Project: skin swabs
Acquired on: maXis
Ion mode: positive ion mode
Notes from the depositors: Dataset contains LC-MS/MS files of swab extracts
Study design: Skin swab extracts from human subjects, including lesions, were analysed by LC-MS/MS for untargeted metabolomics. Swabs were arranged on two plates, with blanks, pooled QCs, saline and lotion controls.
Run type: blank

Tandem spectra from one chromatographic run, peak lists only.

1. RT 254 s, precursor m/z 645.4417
89.0610/36%; 117.0911/47%; 147.1028/83%; 191.1249/49%; 205.1427/61%; 228.1301/37%; 293.1960/32%; 307.2100/45%; 321.2302/39%; 351.2368/40%; 409.2864/34%; 444.2552/35%; 464.5279/32%; 645.4451/100%

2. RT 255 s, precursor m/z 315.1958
145.0651/29%; 171.0779/23%; 185.1341/29%; 209.1329/25%; 213.1369/29%; 227.1846/26%; 231.1399/21%; 259.0996/19%; 259.1258/32%; 269.1839/26%; 271.1997/41%; 286.1700/20%; 299.1536/20%; 315.2000/100%

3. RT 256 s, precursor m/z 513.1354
89.0675/10%; 135.0787/9%; 146.0901/9%; 147.1025/14%; 235.1493/10%; 275.1604/9%; 276.1556/11%; 310.2391/9%; 351.2259/8%; 436.1788/10%; 455.2080/9%; 475.2983/8%; 487.1887/8%; 513.1327/100%

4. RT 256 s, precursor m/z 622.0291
147.1072/9%; 187.0661/9%; 215.1229/10%; 229.9198/14%; 283.1451/10%; 298.1324/9%; 368.2174/9%; 381.1930/12%; 429.1171/7%; 485.0669/8%; 602.4388/8%; 618.1920/8%; 619.4467/12%; 622.0247/100%

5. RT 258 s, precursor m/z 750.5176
129.0905/8%; 191.1250/12%; 205.1351/9%; 255.0971/8%; 321.2204/8%; 413.2262/8%; 680.6976/9%; 709.2392/8%; 733.4736/16%; 747.4374/8%; 748.2728/9%; 748.4456/16%; 748.4915/9%; 750.5178/100%

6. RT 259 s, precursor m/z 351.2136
117.0499/38%; 173.1318/50%; 187.1182/93%; 211.1492/42%; 271.2059/39%; 288.1996/36%; 289.1719/35%; 297.1815/100%; 305.2195/46%; 315.1986/50%; 317.2128/62%; 333.2134/53%; 349.1982/37%; 351.2112/94%

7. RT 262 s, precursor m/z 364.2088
101.0947/20%; 166.0750/20%; 181.1192/23%; 242.0551/20%; 243.1067/27%; 255.1678/35%; 291.1695/25%; 301.1837/40%; 315.1999/24%; 316.2010/100%; 317.2582/23%; 319.1918/28%; 330.6696/22%; 346.1949/28%

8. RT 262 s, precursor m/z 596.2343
193.0492/24%; 228.1187/6%; 237.0779/13%; 341.0673/21%; 356.1376/6%; 385.0413/5%; 385.0912/100%; 386.0908/18%; 409.0187/5%; 429.1137/9%; 473.1418/5%; 579.2154/29%; 580.2144/10%; 581.2410/9%

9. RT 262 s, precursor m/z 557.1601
117.0915/37%; 204.1254/17%; 211.9967/24%; 225.1501/20%; 228.1228/100%; 235.1591/22%; 245.1541/19%; 277.1841/16%; 334.1671/17%; 390.2648/19%; 511.6684/18%; 537.4306/16%; 554.4067/37%; 554.4441/31%

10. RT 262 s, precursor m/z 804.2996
196.1289/11%; 215.0417/10%; 228.1236/14%; 239.1585/11%; 240.9209/13%; 270.1542/10%; 385.1058/13%; 431.9543/12%; 599.2720/10%; 616.2298/13%; 639.4575/10%; 693.3796/11%; 801.5035/15%; 804.3113/100%

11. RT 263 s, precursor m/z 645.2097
187.1179/2%; 237.0721/3%; 282.1923/2%; 283.1962/2%; 301.1107/2%; 302.0485/2%; 410.3102/2%; 515.2682/2%; 604.0901/2%; 642.5034/2%; 643.3466/2%; 643.4489/2%; 643.5038/2%; 645.2142/100%

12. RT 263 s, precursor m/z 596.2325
178.1153/11%; 194.0445/10%; 341.0640/10%; 371.1846/10%; 371.6841/13%; 385.0923/100%; 386.0899/28%; 430.1235/10%; 448.3560/11%; 521.8062/10%; 579.1921/18%; 593.3280/9%; 593.3757/15%; 594.3817/12%
